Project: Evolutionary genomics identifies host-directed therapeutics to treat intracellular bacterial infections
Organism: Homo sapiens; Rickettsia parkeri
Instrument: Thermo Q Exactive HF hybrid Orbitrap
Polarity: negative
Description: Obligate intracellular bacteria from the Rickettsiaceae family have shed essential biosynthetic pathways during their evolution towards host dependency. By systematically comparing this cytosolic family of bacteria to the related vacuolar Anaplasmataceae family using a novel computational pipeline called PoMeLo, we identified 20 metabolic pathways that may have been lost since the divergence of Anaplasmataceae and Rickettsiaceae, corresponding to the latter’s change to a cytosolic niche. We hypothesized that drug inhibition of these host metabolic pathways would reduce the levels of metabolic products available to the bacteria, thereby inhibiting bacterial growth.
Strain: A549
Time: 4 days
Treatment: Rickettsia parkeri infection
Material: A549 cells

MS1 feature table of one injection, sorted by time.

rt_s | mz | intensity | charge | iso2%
269 | 684.4621 | 4.6e5 | - | -
269 | 267.2329 | 2.3e5 | - | -
269 | 494.3599 | 2.0e5 | - | -
269 | 862.6196 | 6.9e5 | 1 | -
269 | 820.5714 | 3.4e5 | - | -
269 | 301.7952 | 7.1e5 | - | -
269 | 351.3267 | 6.9e5 | - | -
269 | 836.5436 | 4.3e5 | - | -
269 | 893.5565 | 3.3e5 | 1 | -
269 | 788.5381 | 2.9e5 | - | -
269 | 466.3027 | 2.2e5 | - | -
270 | 662.4774 | 7.1e5 | 1 | -
270 | 827.5555 | 4.5e5 | - | -
270 | 804.5023 | 2.3e5 | - | -
270 | 830.3408 | 3.7e5 | - | -
270 | 338.1974 | 2.6e5 | - | -
270 | 1585.0836 | 1.9e5 | - | -
270 | 639.5217 | 1.8e5 | - | -
271 | 1461.1257 | 4.3e5 | - | -
271 | 808.5727 | 2.9e5 | - | -
271 | 685.5273 | 1.6e6 | 1 | -
271 | 742.5518 | 1.5e6 | 1 | 16
271 | 1437.0677 | 6.7e5 | 1 | -
271 | 409.3112 | 6.6e5 | - | -
271 | 679.5524 | 3.8e5 | - | -
271 | 1459.0522 | 3.7e5 | - | -
271 | 841.5702 | 3.7e5 | - | -
271 | 819.5239 | 2.9e5 | - | -
271 | 1460.1279 | 2.3e5 | - | -
271 | 712.2947 | 2.3e5 | - | -
271 | 1423.0499 | 2.1e5 | - | -
271 | 453.3951 | 1.9e5 | - | -
272 | 753.5430 | 5.9e5 | 1 | -
272 | 619.4350 | 4.2e5 | - | -
272 | 327.2329 | 3.3e5 | - | -
272 | 1584.0807 | 2.8e5 | - | -
272 | 726.3102 | 2.7e5 | - | -
272 | 758.5387 | 2.6e5 | - | -
272 | 1448.0699 | 2.4e5 | 1 | -
272 | 301.7909 | 1.1e6 | - | -
272 | 446.3765 | 3.8e5 | - | -
272 | 1560.0821 | 3.6e5 | 1 | -
272 | 1496.0405 | 3.0e5 | 1 | -
272 | 912.5642 | 2.3e5 | - | -
272 | 1534.0616 | 2.2e5 | - | -
273 | 766.5042 | 4.9e5 | - | -
273 | 677.4774 | 2.8e5 | - | -
273 | 728.2902 | 2.7e5 | - | -
273 | 742.3059 | 2.4e5 | - | -
274 | 1522.0570 | 3.9e5 | 1 | -
274 | 855.5383 | 2.4e5 | - | -
274 | 256.0829 | 2.1e5 | - | -
274 | 534.3026 | 1.0e6 | 1 | -
274 | 941.5383 | 2.9e5 | - | -
274 | 310.2023 | 2.4e5 | - | -
275 | 911.5587 | 6.7e5 | - | -
275 | 507.4782 | 3.9e5 | - | -
275 | 830.5179 | 3.6e5 | - | -
275 | 377.3424 | 2.5e5 | - | -
275 | 681.5678 | 2.1e5 | - | -
275 | 1549.0773 | 9.4e5 | 1 | -
275 | 1477.0470 | 6.5e5 | 1 | -
275 | 1452.0296 | 3.7e5 | 1 | -
275 | 750.3469 | 2.9e5 | - | -
275 | 773.9219 | 2.1e5 | - | -
275 | 665.5363 | 2.0e5 | - | -
276 | 873.4621 | 2.8e5 | - | -
276 | 1462.0141 | 2.0e5 | - | -
276 | 1466.0446 | 6.9e5 | 1 | 51
276 | 689.4960 | 3.9e5 | - | -
276 | 793.5242 | 3.3e5 | - | -
277 | 1548.0739 | 1.0e6 | - | -
277 | 679.4929 | 5.9e5 | - | -
277 | 674.5139 | 5.0e5 | 1 | -
277 | 267.2330 | 1.9e5 | - | -
277 | 415.3581 | 3.0e5 | - | -
277 | 645.4508 | 1.7e6 | 1 | -
277 | 367.3580 | 3.4e5 | - | -
277 | 1515.0831 | 3.4e5 | 1 | -
277 | 654.2527 | 3.2e5 | - | -
277 | 1179.7375 | 2.6e5 | - | -
278 | 897.5509 | 1.4e6 | 1 | 25
278 | 735.5671 | 1.3e6 | 1 | -
278 | 721.5512 | 8.2e5 | 1 | -
278 | 796.5140 | 3.9e5 | - | -
278 | 680.4949 | 3.4e5 | - | -
278 | 297.1530 | 2.3e5 | - | -
278 | 731.4874 | 2.2e5 | - | -
278 | 739.5418 | 7.1e5 | - | -
278 | 782.4990 | 2.5e5 | - | -
278 | 768.5199 | 2.5e5 | - | -
278 | 684.4624 | 2.3e5 | - | -
278 | 634.4462 | 2.1e5 | - | -
278 | 413.2907 | 1.9e5 | - | -
278 | 466.3028 | 1.9e5 | - | -
279 | 819.5406 | 1.2e6 | 1 | -
279 | 761.5732 | 4.7e5 | - | -
279 | 695.4666 | 2.9e5 | - | -
279 | 795.5300 | 2.5e5 | - | -
279 | 417.3374 | 3.7e5 | - | -
